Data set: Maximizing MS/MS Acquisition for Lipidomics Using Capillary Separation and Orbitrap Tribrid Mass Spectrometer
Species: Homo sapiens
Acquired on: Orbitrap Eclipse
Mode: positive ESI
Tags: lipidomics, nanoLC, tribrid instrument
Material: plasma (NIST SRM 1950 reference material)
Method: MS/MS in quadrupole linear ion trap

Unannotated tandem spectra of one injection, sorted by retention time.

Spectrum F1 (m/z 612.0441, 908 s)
**top (above 50% of base peak)** 104.0910 356.0861 357.0570
**high (15-50%)** 282.9490 286.9390 298.1541 300.9271 327.1211 357.9990 381.0240 484.2130 542.4431 557.1440 577.1661 595.3381
**mid (4-15%)** 135.0831 192.0020 227.0001 300.1310 328.7570 355.1060 355.4140 421.2010 503.3740 529.1110 545.3220 551.0820 575.4081

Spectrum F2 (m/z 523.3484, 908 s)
**top (above 50% of base peak)** 184.1581 185.1210 186.0591
**high (15-50%)** 106.1281 187.0800 505.3840
**low (below 4%)** 60.0381 107.1100 340.2961 503.3780

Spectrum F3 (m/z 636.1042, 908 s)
**top (above 50% of base peak)** 96.0431 114.0680
**high (15-50%)** 69.0711 89.0760 97.0440 133.0500 140.0990
**mid (4-15%)** 71.0380 72.0591 79.0350 85.0751 87.1190 90.0130 121.9930 133.9950 157.9960 165.0710 176.9950 184.0800 247.2100 248.1960 291.1770 292.2970 293.2720 580.2670 600.1151 618.1880 619.3181

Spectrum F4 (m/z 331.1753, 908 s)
**top (above 50% of base peak)** 99.0010
**high (15-50%)** 108.0500 313.3240
**mid (4-15%)** 68.9700 72.9390 83.0290 91.0160 92.0200 93.0190 95.0680 97.0800 107.0200 109.0890 110.9420 121.1290 123.1090 125.0301 135.0561 148.9830 173.0620 176.9630 201.0801 219.0690 253.0330 271.1950 274.9790 275.3000 303.1500

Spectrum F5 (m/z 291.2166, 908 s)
**top (above 50% of base peak)** 57.0000 85.0070 95.0250 109.0171 121.0510 255.2490 273.2531
**high (15-50%)** 68.9840 71.0240 81.0640 89.1111 107.1250 123.1020 133.1430 135.1040 137.0980 147.0531 149.1050 159.0110 163.0060 175.0601 179.0010 189.1330 199.1990 203.1570 217.0300 230.9640 245.1691

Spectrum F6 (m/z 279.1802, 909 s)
**top (above 50% of base peak)** 148.9841
**high (15-50%)** 56.9030
**low (below 4%)** 58.9150 67.0810 69.0450 81.0331 109.0670 121.1140

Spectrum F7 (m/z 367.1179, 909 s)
**top (above 50% of base peak)** 197.0450
**high (15-50%)** 311.1891
**mid (4-15%)** 56.9920 66.9600 85.0580 95.0951 97.1030 109.0670 111.0510 113.0500 149.0871 195.1550 226.0401 243.9450 255.0461 331.1221 349.3260
**low (below 4%)** 81.1161 89.0090 105.1350 123.0441 125.0411 132.9251 135.0961 158.9520 163.0350 293.3300 307.2200

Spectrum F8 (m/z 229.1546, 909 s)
**top (above 50% of base peak)** 56.9440 212.1761
**high (15-50%)** 54.9631 58.0020 61.9270 71.0720 95.1230 100.0220 101.1020 184.2390
**mid (4-15%)** 42.9760 69.9520 72.0591 84.0430 84.9861 98.0061 108.1111 109.0260 113.0320 120.1591 125.0391 142.0321 144.9900 145.9740 156.1390 188.1731 195.1441 214.9770

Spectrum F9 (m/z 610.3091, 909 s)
**top (above 50% of base peak)** 104.0940 483.3530 542.3670
**high (15-50%)** 355.1200
**mid (4-15%)** 73.0670 86.1060 146.9310 221.0040 239.0610 284.9420 299.0251 418.9990 461.1740
**low (below 4%)** 91.0261 148.9061 167.0921 184.0930 281.1671 337.2810 414.9790

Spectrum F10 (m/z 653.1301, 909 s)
**top (above 50% of base peak)** 114.1250
**high (15-50%)** 87.0100 96.0990 579.2711 618.0330 635.3040
**mid (4-15%)** 69.0810 97.0240 104.0590 133.0191 140.1000 158.0480 311.1141 367.1670 390.8651 393.2330 415.2041 521.8610 522.8931 523.3140 525.2810 541.2470 547.1970 574.2560 597.1981 600.0840
**low (below 4%)** 553.0580 600.4620

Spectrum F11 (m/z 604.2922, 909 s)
**top (above 50% of base peak)** 104.1200
**high (15-50%)** 502.2220 558.3190
**mid (4-15%)** 86.0720 103.0920 133.0740 184.0600 247.3011 291.2020 319.1631 443.2760 473.3060
**low (below 4%)** 86.9930 89.0281 121.0360 296.0800 323.9580 337.0000 337.3190 439.1000 455.0370 499.0661 499.4741 544.3870

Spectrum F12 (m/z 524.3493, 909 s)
**top (above 50% of base peak)** 104.1330 184.0360 185.1010 186.1140 481.2840
**high (15-50%)** 106.1360 187.0160 463.2680 506.4271
**mid (4-15%)** 86.0150 87.0090 107.1090 188.0320 361.2920 383.1901 401.3010 504.1870
**low (below 4%)** 60.0560 89.0331 120.9750 133.0221 195.0100 327.2310 339.2980 341.1680

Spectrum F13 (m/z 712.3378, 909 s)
**top (above 50% of base peak)** 579.1650 635.3041
**high (15-50%)** 184.0210 523.1710
**mid (4-15%)** 94.9010 105.0460 119.1471 120.8640 137.0471 151.8631 261.9840 316.9440 345.3210 403.6941 420.2171 437.2340 455.3980 468.2341 473.3161 485.1800 542.1071 588.5190 609.2451 635.9321 644.3340 652.0301 653.3150 694.3540

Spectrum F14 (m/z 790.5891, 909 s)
**top (above 50% of base peak)** 89.0770 133.0570
**high (15-50%)** 71.0670 85.0480 87.0361 117.0280 177.0470 184.1851
**mid (4-15%)** 69.0890 83.0890 104.1200 202.2530 315.1591 462.2891 518.3460 576.3580 690.3250
**low (below 4%)** 99.0660 239.0550 265.0450 355.1851 429.3650 475.6851 483.1980 502.2991 604.8901 716.5220 773.6671

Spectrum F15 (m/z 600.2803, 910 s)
**top (above 50% of base peak)** 89.0011 104.0891 133.0520 483.2891 542.3350
**high (15-50%)** 71.0511 85.0760 177.0340 184.0480 415.2390
**mid (4-15%)** 83.1001 86.0580 87.0700 96.9640 102.1241 107.0100 110.9500 130.9880 146.9930 175.0350 185.1111 199.0801 220.9600 283.8670 327.0630 371.2601 582.3541
**low (below 4%)** 185.9511

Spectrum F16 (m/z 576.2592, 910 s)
**top (above 50% of base peak)** 104.0861
**high (15-50%)** 86.0630 158.9750 184.0621 313.9141
**mid (4-15%)** 71.0810 87.0431 89.0360 131.0320 133.0961 175.0080 202.0901 255.0210 263.1390 272.0290 281.8520 282.2170 291.1261 295.8021 314.3221 337.1980 379.0790 379.4150 393.0420 393.3810 476.2661 517.2131 520.2051

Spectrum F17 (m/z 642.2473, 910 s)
**top (above 50% of base peak)** 104.1190 225.9581 305.9840 502.4211 503.1640
**high (15-50%)** 86.0491 184.0770 288.8110 289.1341 481.2270 624.2330
**mid (4-15%)** 89.1051 166.8731 247.0260 345.9540 379.1341 408.8930 452.2700 474.0810 481.5810 483.2960 491.1290 512.2850 521.1951 530.1700 540.4120 586.0991 606.2740

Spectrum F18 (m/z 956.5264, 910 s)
**top (above 50% of base peak)** 104.1381 542.2890
**high (15-50%)** 146.9421 483.0210 483.3860 541.9590 611.0410
**mid (4-15%)** 145.0720 183.1210 183.9950 225.2710 293.8030 336.9610 337.2860 337.8000 338.7470 344.2240 421.1710 484.1100 489.4201 544.0940 649.0250 674.0470 802.5230 811.3380 830.6910 910.4960 912.2761

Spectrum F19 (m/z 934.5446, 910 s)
**top (above 50% of base peak)** 104.0900 520.3190
**high (15-50%)** 126.1230 183.9650 402.2910 440.1130 462.1260 483.1360 504.3470 514.6700 568.2070 615.4650 764.1581 898.1710 916.4250 934.5330
**mid (4-15%)** 85.9701 93.9760 150.8660 321.2480 327.9890 358.2540 397.0341 611.1300 647.2420 700.2720 867.5970 899.5900

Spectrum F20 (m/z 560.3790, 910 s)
**top (above 50% of base peak)** 103.0810 104.1020
**high (15-50%)** 71.0861 89.0860 105.0711 121.0060 133.0621 312.7061 501.2141 502.2100 525.2580 543.3680
**mid (4-15%)** 86.0951 87.0550 146.8540 162.9761 165.0820 165.9021 184.0190 202.2271 209.1710 264.0740 291.2401 292.1740 307.1250 335.3540 360.0930 526.4450

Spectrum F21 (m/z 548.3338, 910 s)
**top (above 50% of base peak)** 184.1351 221.1071 239.0350
**high (15-50%)** 149.0551 167.0330 185.1031 186.0650 225.0741 295.1121 299.0610 369.1121
**mid (4-15%)** 73.0270 91.0991 119.0340 226.9610 281.0880 313.1470 355.0180
**low (below 4%)** 86.0750 89.0390 223.1870 284.9901

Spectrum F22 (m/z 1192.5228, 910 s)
**top (above 50% of base peak)** 104.1150 483.2151 1015.4210
**high (15-50%)** 86.0040 202.9841 261.9790 484.2710 542.2820 635.2710 636.3260 637.1610
**mid (4-15%)** 146.9160 337.0461 359.4140 497.5960 498.1211 532.2000 534.4980 542.9440 635.9800 737.8591 746.0201 880.3710 912.4111 1015.8661 1017.3640 1017.7271 1059.4191

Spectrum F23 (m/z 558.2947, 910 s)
**top (above 50% of base peak)** 104.0570 500.2800
**high (15-50%)** 86.0970 105.0940
**mid (4-15%)** 184.0570 376.2180 499.3210
**low (below 4%)** 60.0060 87.0740 89.0260 133.0911 147.0350 162.8340 483.1391 541.2271

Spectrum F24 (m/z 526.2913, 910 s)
**top (above 50% of base peak)** 104.1301 385.2550 467.2931
**high (15-50%)** 71.0591 86.0520 89.0741 133.0650 227.2211 483.3200 509.3560
**mid (4-15%)** 56.9060 62.0060 85.0770 95.0190 100.1300 102.1211 117.0820 121.1151 145.0351 177.0450 181.0810 184.0700 239.1500 311.1290 327.2590 354.3300 465.2661 508.3221

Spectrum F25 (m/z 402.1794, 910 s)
**top (above 50% of base peak)** 121.0940
**high (15-50%)** 89.1230 133.1280 165.0511 222.0901 225.0031 226.0421 239.0480 240.0890 296.0981
**mid (4-15%)** 73.0000 91.1190 93.0140 99.0151 146.9700 149.1051 150.0890 167.0170 167.9670 171.0201 184.9760 221.2020 226.8170 284.2470 295.1050 299.0421 300.0830 314.2340

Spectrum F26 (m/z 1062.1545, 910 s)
**top (above 50% of base peak)** 104.0931 483.2921
**high (15-50%)** 484.2630 542.2991
**mid (4-15%)** 86.0740 146.9010 482.8781 543.2880
**low (below 4%)** 359.1660

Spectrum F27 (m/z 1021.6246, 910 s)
**top (above 50% of base peak)** 104.1200 184.0751 520.2870
**high (15-50%)** 502.2980
**mid (4-15%)** 86.0750 86.9710 263.1190 461.0880 485.9280 520.7551
**low (below 4%)** 95.0460 255.8181 272.1930 414.3480 484.3060 502.6910 543.0110 543.3530 580.2130 669.2540 736.1010 819.1620 887.2030 899.3940 927.7110

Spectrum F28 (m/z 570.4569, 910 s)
**top (above 50% of base peak)** 104.1370 184.0771
**mid (4-15%)** 71.0950 86.0421 89.0910 133.1341 146.9061 365.2740 387.3260 465.2830 511.2990 552.3380
**low (below 4%)** 85.0931 177.0200 553.3630

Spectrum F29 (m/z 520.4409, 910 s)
**top (above 50% of base peak)** 183.8510 337.3660 502.3960
**high (15-50%)** 86.8720 103.9350 258.2260 443.3920
**mid (4-15%)** 86.0140 125.9190
**low (below 4%)** 98.8550 199.1990 240.2210

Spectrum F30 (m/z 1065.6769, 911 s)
**top (above 50% of base peak)** 104.1100 483.3510
**high (15-50%)** 184.0830 485.2270 542.2441
**mid (4-15%)** 86.0891 105.1151 147.0961 185.0320 484.2191 486.1910 520.4410 521.4061 543.2791 544.3550 545.1750 545.6140 546.3420
**low (below 4%)** 185.9871 258.0611 337.3591 349.9990 486.5150 497.2030 503.3521 522.3070 522.6551 526.2391
